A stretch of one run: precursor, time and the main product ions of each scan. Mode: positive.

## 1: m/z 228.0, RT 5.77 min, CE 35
s [33-100%]: 186.9 | w [0-8%]: 210.1

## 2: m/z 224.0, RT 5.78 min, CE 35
s [33-100%]: 182.8 | m [8-33%]: 206.0 / 208.1 / 206.9 | w [0-8%]: 177.9 / 196.0 / 200.8

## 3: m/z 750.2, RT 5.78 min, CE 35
s [33-100%]: 700.5 | m [8-33%]: 723.3 / 719.4

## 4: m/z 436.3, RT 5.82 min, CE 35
s [33-100%]: 391.0 | w [0-8%]: 417.8 / 418.7

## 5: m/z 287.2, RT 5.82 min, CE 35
s [33-100%]: 269.2 / 224.8 / 246.0 / 199.1 | m [8-33%]: 245.3 / 241.0 / 223.0 / 266.3 / 260.2 / 206.8 / 259.1 / 244.4 / 125.9 / 176.0

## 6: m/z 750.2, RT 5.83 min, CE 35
s [33-100%]: 377.2 / 298.1 / 732.3 / 686.1 | m [8-33%]: 664.0 / 737.5 / 713.7

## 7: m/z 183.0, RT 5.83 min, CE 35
s [33-100%]: 141.8

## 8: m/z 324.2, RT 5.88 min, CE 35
s [33-100%]: 269.1 / 268.1 | w [0-8%]: 307.2

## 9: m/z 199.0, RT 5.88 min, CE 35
s [33-100%]: 82.8 / 181.0 / 110.9 / 157.9 / 97.0 / 107.0 / 68.9 / 120.9 / 96.4 / 94.9 / 92.9 / 99.9 / 80.9 / 114.1

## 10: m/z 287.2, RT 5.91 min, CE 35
s [33-100%]: 269.2 / 245.8 / 225.0 / 174.9 / 198.9 / 268.6 / 125.0 | m [8-33%]: 246.9 / 259.1 / 217.1 / 186.9 / 213.1 / 242.0 / 260.2

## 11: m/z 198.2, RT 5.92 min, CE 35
s [33-100%]: 82.9 / 96.9 / 106.9 / 68.9 / 121.0 / 80.9 / 92.9 / 94.9 / 111.0 / 114.0 / 100.0 | m [8-33%]: 179.9 / 78.9 / 156.1

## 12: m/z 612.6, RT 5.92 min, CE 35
s [33-100%]: 595.0 / 595.9 / 516.3 / 566.3 / 612.8 / 534.6 / 551.8 | m [8-33%]: 381.2 / 581.9 / 583.3 / 489.2 / 289.2 / 571.9 / 315.5

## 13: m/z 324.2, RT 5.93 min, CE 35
s [33-100%]: 269.2 / 268.1 | w [0-8%]: 283.8 / 212.1

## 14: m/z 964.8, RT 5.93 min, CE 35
s [33-100%]: 945.8

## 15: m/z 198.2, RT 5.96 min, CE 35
s [33-100%]: 82.9 / 96.9 / 106.9 / 95.0 / 68.8 / 99.9 / 121.0 / 92.8 / 180.1 / 80.9 / 156.7 | m [8-33%]: 111.0 / 113.9 / 128.0

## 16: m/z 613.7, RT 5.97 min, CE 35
s [33-100%]: 221.4 / 580.2 / 558.6 / 455.1 / 305.4 / 282.1 / 572.6 / 397.3 | m [8-33%]: 613.5 / 427.1 / 245.3 / 596.3

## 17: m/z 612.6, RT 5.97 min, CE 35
s [33-100%]: 390.2 / 305.6 / 532.9 / 585.3 / 265.3 / 588.7 / 357.2 | m [8-33%]: 463.3 / 199.1 / 578.6 / 593.9 / 241.2 / 449.7 / 499.9

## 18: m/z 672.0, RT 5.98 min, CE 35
s [33-100%]: 585.5 / 653.2 / 575.7 / 336.3 / 608.9 / 389.7 / 455.4 / 613.1 | m [8-33%]: 397.0 / 495.7 / 427.1

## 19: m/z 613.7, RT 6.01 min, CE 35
s [33-100%]: 566.7 / 415.2 / 606.9 / 588.7 / 604.8 / 525.0 / 595.5 / 597.5 / 581.6 / 355.6 / 528.0 / 398.9 / 572.8 / 498.3

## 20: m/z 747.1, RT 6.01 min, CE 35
s [33-100%]: 710.0 / 722.7 / 349.1 / 710.8 / 392.8 / 667.9 | m [8-33%]: 721.5 / 310.0

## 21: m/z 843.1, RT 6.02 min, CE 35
s [33-100%]: 702.1

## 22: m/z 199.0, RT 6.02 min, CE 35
s [33-100%]: 82.9 / 110.9 / 97.0 / 121.0 / 181.0 / 68.9 / 80.9 / 158.0 / 107.0 / 114.0 / 95.0 / 92.8 / 99.9 / 96.4

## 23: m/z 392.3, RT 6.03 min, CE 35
s [33-100%]: 149.0 / 149.9 | m [8-33%]: 347.2 / 280.0 / 261.3 / 375.0 / 278.9 | w [0-8%]: 168.1 / 374.2 / 166.8 / 356.1 / 351.1 / 169.9 / 365.2

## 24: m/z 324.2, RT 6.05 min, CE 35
s [33-100%]: 268.1 | w [0-8%]: 212.1

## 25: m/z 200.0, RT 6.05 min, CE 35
s [33-100%]: 158.8 | w [0-8%]: 182.0

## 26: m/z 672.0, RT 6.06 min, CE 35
s [33-100%]: 654.5 | m [8-33%]: 652.1 / 310.4 / 313.2 / 593.3 / 389.2 / 625.7 / 455.2 / 600.9 / 545.4 / 612.5 / 565.8 / 630.8 / 512.9

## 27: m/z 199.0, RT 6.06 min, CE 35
s [33-100%]: 96.9 / 111.0 / 82.8 / 181.0 / 157.8 / 94.9 / 106.9 / 121.0 / 80.9 / 69.0 | m [8-33%]: 99.9 / 113.9 / 163.1 / 135.1

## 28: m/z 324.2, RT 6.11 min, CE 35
s [33-100%]: 268.1 | w [0-8%]: 212.1

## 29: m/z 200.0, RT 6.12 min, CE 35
s [33-100%]: 158.8 | w [0-8%]: 181.9

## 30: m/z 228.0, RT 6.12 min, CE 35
s [33-100%]: 186.8 | w [0-8%]: 210.1

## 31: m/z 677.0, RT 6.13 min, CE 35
s [33-100%]: 637.5 / 615.5 / 677.1 / 529.0 / 631.2 | m [8-33%]: 646.7

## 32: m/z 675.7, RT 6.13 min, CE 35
s [33-100%]: 646.1 / 577.7 / 657.1 / 569.5 / 675.7 / 649.8 / 640.3 / 610.5 | m [8-33%]: 658.7 / 629.8 / 413.5 / 634.1 / 654.2

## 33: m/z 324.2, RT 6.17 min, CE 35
s [33-100%]: 268.1 | w [0-8%]: 212.0

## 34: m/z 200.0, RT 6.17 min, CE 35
s [33-100%]: 158.7 | w [0-8%]: 181.8

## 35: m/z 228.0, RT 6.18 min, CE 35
s [33-100%]: 186.9 | w [0-8%]: 210.1

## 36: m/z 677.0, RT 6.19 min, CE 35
s [33-100%]: 658.9 / 667.7 / 640.7 / 665.3 / 613.8 | m [8-33%]: 544.2 / 635.6

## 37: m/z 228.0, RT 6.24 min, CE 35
s [33-100%]: 186.9 | w [0-8%]: 210.1 / 182.0

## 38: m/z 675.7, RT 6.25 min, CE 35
s [33-100%]: 600.3 / 657.1 / 675.5 | m [8-33%]: 614.0 / 560.4 / 599.1

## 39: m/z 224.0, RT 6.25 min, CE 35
s [33-100%]: 182.9 / 206.0 | m [8-33%]: 207.0 / 208.1 / 196.0 | w [0-8%]: 178.0 / 201.0 / 203.4 / 164.9

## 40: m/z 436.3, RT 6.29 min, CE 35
s [33-100%]: 390.9 | w [0-8%]: 279.0 / 418.5 / 149.0

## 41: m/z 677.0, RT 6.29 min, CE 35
s [33-100%]: 672.0 / 597.3 / 635.6 / 676.7 / 658.9 / 595.3 | m [8-33%]: 641.9 / 630.5 / 615.7

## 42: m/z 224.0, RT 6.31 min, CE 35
s [33-100%]: 182.9 | m [8-33%]: 208.0 / 206.1 / 207.0 / 200.8 | w [0-8%]: 178.0 / 196.1 / 180.0

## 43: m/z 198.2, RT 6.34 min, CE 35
s [33-100%]: 82.9 / 96.9 / 80.9 / 106.9 / 68.9 / 121.0 / 94.9 / 92.9 / 128.0 | m [8-33%]: 180.0 / 99.9 / 113.9 / 111.0 / 78.8

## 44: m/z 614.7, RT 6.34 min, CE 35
s [33-100%]: 371.3 / 307.6 / 579.7 / 558.9 / 282.2 | m [8-33%]: 460.1 / 595.9 / 584.7 / 283.1 / 505.6 / 614.7 / 268.9 / 570.7 / 596.6

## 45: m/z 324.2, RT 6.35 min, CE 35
s [33-100%]: 269.2 / 268.2 | w [0-8%]: 307.1

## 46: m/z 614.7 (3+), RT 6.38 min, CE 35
s [33-100%]: 594.3 / 307.1 / 586.4 / 597.3 / 353.1 / 473.2 | m [8-33%]: 371.5 / 572.8 / 356.2 / 1084.3 / 358.1

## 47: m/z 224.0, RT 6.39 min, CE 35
s [33-100%]: 182.8 | m [8-33%]: 206.1 / 208.0 / 207.2 | w [0-8%]: 178.0 / 196.2 / 204.8 / 200.9 / 203.7

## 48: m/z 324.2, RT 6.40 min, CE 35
s [33-100%]: 269.1 / 268.1 | w [0-8%]: 307.1 / 213.1 / 283.9

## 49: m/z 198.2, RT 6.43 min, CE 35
s [33-100%]: 96.9 / 82.9 / 121.0 / 107.0 / 94.9 / 80.9 / 68.9 / 92.9 / 180.0 / 114.0 / 111.0 / 100.0 | m [8-33%]: 128.0 / 125.0

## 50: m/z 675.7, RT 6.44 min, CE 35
s [33-100%]: 629.9 / 579.6 / 648.0 / 640.8 | m [8-33%]: 632.5

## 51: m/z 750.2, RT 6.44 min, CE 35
s [33-100%]: 699.7 / 691.5 / 720.2 | m [8-33%]: 289.1

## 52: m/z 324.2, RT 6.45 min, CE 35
s [33-100%]: 269.1 / 268.2 | w [0-8%]: 213.1

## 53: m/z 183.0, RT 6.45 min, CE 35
s [33-100%]: 141.9 | w [0-8%]: 165.0

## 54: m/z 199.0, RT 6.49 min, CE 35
s [33-100%]: 97.0 / 157.9 / 95.0 / 111.0 / 68.9 / 82.9 / 121.0 / 180.9 / 92.8 / 106.9 / 80.9 / 125.0 / 114.0 / 163.0

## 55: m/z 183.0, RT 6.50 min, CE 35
s [33-100%]: 141.8 | w [0-8%]: 165.0

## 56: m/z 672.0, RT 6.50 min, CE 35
s [33-100%]: 641.5 / 467.6 / 635.9 / 568.2 / 323.7 | m [8-33%]: 322.6

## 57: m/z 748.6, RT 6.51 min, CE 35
s [33-100%]: 740.1 / 668.5 / 729.7 | m [8-33%]: 674.3 / 718.8

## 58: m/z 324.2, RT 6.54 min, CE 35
s [33-100%]: 268.1

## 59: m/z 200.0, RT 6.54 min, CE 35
s [33-100%]: 158.8 | w [0-8%]: 182.0

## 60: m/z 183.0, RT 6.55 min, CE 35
s [33-100%]: 141.8

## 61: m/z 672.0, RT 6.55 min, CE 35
s [33-100%]: 414.2 / 628.3 / 648.0 | m [8-33%]: 381.1 / 512.9 / 625.5 / 635.5 / 620.0 / 653.7

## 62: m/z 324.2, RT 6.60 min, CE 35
s [33-100%]: 268.1 | w [0-8%]: 212.0

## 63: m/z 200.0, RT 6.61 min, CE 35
s [33-100%]: 158.9 | w [0-8%]: 182.1

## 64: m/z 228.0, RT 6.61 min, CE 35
s [33-100%]: 186.9

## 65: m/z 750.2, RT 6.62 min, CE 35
s [33-100%]: 716.5 / 729.8 | m [8-33%]: 435.0 / 731.4

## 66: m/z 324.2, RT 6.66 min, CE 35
s [33-100%]: 268.1

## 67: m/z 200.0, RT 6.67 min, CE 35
s [33-100%]: 158.8 | w [0-8%]: 182.0

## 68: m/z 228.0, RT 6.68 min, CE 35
s [33-100%]: 186.8 | w [0-8%]: 210.1 / 182.0

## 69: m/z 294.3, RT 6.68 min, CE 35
s [33-100%]: 249.0 | w [0-8%]: 252.9 / 276.1 / 253.8 / 173.0

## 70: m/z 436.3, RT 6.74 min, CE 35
s [33-100%]: 390.9 | w [0-8%]: 149.0 / 395.1

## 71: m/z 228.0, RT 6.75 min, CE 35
s [33-100%]: 186.8 | w [0-8%]: 210.1

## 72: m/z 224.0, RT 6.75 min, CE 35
s [33-100%]: 182.8 / 206.1 | m [8-33%]: 208.1 / 207.1 / 177.9 | w [0-8%]: 200.7 / 150.0 / 181.7

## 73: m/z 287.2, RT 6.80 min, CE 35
s [33-100%]: 269.2 / 224.9 / 246.0 / 199.0 / 223.0 / 174.6 | m [8-33%]: 259.1 / 245.2 / 226.0 / 149.1 / 241.0 / 227.0 / 175.2 / 177.2

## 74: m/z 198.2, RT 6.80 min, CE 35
s [33-100%]: 82.9 / 97.0 / 120.9 / 107.0 / 80.9 / 68.8 / 94.8 / 92.9 | m [8-33%]: 113.9 / 99.9 / 110.9 / 180.0 / 128.0 / 156.2

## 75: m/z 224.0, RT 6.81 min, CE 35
s [33-100%]: 182.9 / 206.1 | m [8-33%]: 208.1 / 207.1 | w [0-8%]: 176.1 / 178.0 / 196.0 / 200.7 / 195.1 / 179.6

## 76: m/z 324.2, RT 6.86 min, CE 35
s [33-100%]: 269.1 | m [8-33%]: 268.2 | w [0-8%]: 307.1

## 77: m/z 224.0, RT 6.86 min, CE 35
s [33-100%]: 182.9 / 208.0 | m [8-33%]: 206.1 / 207.0 | w [0-8%]: 177.9 / 196.0 / 200.8 / 210.1

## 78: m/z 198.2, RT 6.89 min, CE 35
s [33-100%]: 82.9 / 97.0 / 106.9 / 121.0 / 80.8 / 92.9 / 68.8 / 94.9 | m [8-33%]: 110.9 / 114.0 / 180.1 / 99.9 / 124.9 / 78.9

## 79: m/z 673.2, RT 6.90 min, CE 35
s [33-100%]: 628.5 / 651.9 / 594.0 | m [8-33%]: 636.6 / 490.4 / 627.8 / 596.6

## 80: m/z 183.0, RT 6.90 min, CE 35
s [33-100%]: 141.8

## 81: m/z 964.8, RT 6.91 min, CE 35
s [33-100%]: 920.8 | m [8-33%]: 622.3

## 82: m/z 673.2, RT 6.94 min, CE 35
s [33-100%]: 641.7 / 658.0 / 397.9 / 615.1 | m [8-33%]: 631.1 / 626.7 / 611.8

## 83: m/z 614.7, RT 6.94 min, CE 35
s [33-100%]: 605.4 / 487.5 / 308.3 / 307.3 / 535.3 / 597.1 / 581.9 | m [8-33%]: 385.4 / 271.5 / 586.7 / 309.3 / 315.3 / 590.9 / 413.4

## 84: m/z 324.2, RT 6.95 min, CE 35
s [33-100%]: 269.1 | m [8-33%]: 268.1 | w [0-8%]: 307.0

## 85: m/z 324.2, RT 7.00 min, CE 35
s [33-100%]: 268.1

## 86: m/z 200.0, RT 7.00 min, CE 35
s [33-100%]: 158.9 | w [0-8%]: 181.9

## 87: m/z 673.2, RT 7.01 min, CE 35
s [33-100%]: 656.7 / 655.5 / 652.8 / 626.4 | m [8-33%]: 585.1 / 613.7 / 632.1 / 673.5 / 585.7 / 590.8 / 627.5

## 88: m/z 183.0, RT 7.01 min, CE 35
s [33-100%]: 141.8

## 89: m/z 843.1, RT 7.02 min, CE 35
s [33-100%]: 782.0 / 796.3 / 778.7 / 806.7

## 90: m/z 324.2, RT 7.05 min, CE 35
s [33-100%]: 268.1

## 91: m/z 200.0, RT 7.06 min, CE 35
s [33-100%]: 158.8 | w [0-8%]: 181.9

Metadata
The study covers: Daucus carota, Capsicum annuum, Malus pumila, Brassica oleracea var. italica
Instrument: LTQ-FT (Thermo Fisher Scientific)
This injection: organism: Solanum melongena; isolate: KDRI2022_SE62_KP006; tissue: fruit
Title: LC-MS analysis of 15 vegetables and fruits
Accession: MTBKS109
